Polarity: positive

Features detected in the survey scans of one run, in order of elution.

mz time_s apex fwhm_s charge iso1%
337.130 134 7.7e3 2 1 17
446.261 134 5.4e3 2 1 30
384.184 134 1.9e4 2 2 36
630.346 134 7.5e3 2 1 29
517.261 134 2.0e4 2 1 23
729.412 134 1.6e4 2 1 31
430.701 134 7.4e3 2 2 43
472.757 134 6.6e3 2 2 49
256.459 134 5.3e3 2 3 40
236.073 134 5.0e3 4 - -
356.206 134 4.6e3 2 2 42
485.359 135 2.9e4 2 1 24
302.195 135 3.0e4 2 1 13
243.184 135 8.6e3 2 - -
588.788 135 5.0e3 2 2 49
185.022 135 1.4e4 83 - -
621.756 135 8.2e3 2 2 57
272.933 135 7.4e3 7 - -
244.050 136 5.4e3 2 - -
226.040 136 5.2e3 2 - -
391.229 136 3.2e4 2 3 62
532.286 136 4.4e3 2 1 40
586.336 136 7.9e3 2 2 60
270.191 136 4.4e3 3 - -
476.758 137 1.1e4 2 2 49
318.175 137 7.2e3 2 3 55
236.070 137 4.4e3 7 - -
257.975 137 1.1e4 4 - -
181.071 137 5.2e3 2 - -
500.922 138 4.8e3 2 3 85
340.684 138 9.7e3 3 1 9
446.262 138 5.1e3 4 - -
239.149 138 1.7e4 2 - -
298.097 138 4.6e4 4 1 12
142.976 138 1.5e4 24 - -
136.062 138 1.3e4 5 1 6
341.186 138 8.7e3 3 - -
320.079 138 6.1e3 5 - -
230.138 138 4.7e3 4 - -
231.907 139 4.8e3 8 - -
375.188 139 6.7e3 2 - -
569.318 139 4.9e3 2 - -
243.184 140 1.8e4 2 2 29
229.155 140 1.0e4 3 - -
346.223 140 8.8e3 2 1 18
348.176 140 7.4e3 3 - -
276.181 140 4.8e3 2 - -
485.359 140 3.7e4 2 1 23
148.112 140 1.1e4 2 1 15
170.060 141 5.3e4 2 1 9
188.318 141 3.9e4 2 - -
289.049 141 3.6e4 2 - -
159.092 141 3.5e4 2 - -
143.072 141 3.1e4 2 - -
132.081 141 2.7e4 2 1 11
117.058 141 2.6e4 2 - -
115.055 141 2.4e4 2 1 11
227.078 141 2.3e4 3 1 12
130.064 141 1.8e4 2 1 11
142.065 141 1.6e4 2 - -
243.044 141 1.4e4 2 - -
447.132 141 1.4e4 2 - -
306.039 141 1.2e4 2 1 12
373.001 141 1.1e4 2 1 14
622.326 141 1.1e4 2 - -
145.085 141 1.0e4 2 - -
284.071 141 9.2e3 3 1 14
302.081 141 8.7e3 2 - -
622.077 141 8.0e3 2 2 100
273.071 141 5.4e3 2 - -
290.058 141 5.1e3 2 - -
341.013 141 4.9e3 2 - -
178.133 141 7.9e3 2 1 11
261.143 141 7.4e3 2 - -
160.077 141 6.5e3 2 - -
498.062 141 5.6e3 3 - -
590.315 142 9.3e3 3 - -
416.250 142 6.3e3 2 2 43
590.060 142 6.2e3 2 2 87
566.689 142 5.0e3 3 - -
366.187 142 4.4e3 2 3 55
708.358 142 9.4e3 2 2 45
708.107 142 6.9e3 2 2 107
566.890 142 6.9e3 2 - -
567.089 142 5.9e3 2 - -
734.301 143 2.2e4 2 1 28
386.627 143 1.7e4 2 2 33
577.259 143 2.9e4 2 1 25
441.331 143 7.7e3 2 1 24
633.330 143 6.3e3 3 3 101
221.169 143 4.9e3 2 2 29
257.975 143 1.0e4 3 - -
475.252 143 6.8e3 3 2 53
272.936 143 6.7e3 2 - -
281.113 143 9.7e3 2 - -
475.506 143 6.8e3 3 2 30
534.291 144 9.4e3 2 3 93
400.971 144 5.2e3 2 2 43
401.221 144 4.9e3 2 - -
437.261 144 3.0e4 2 2 41
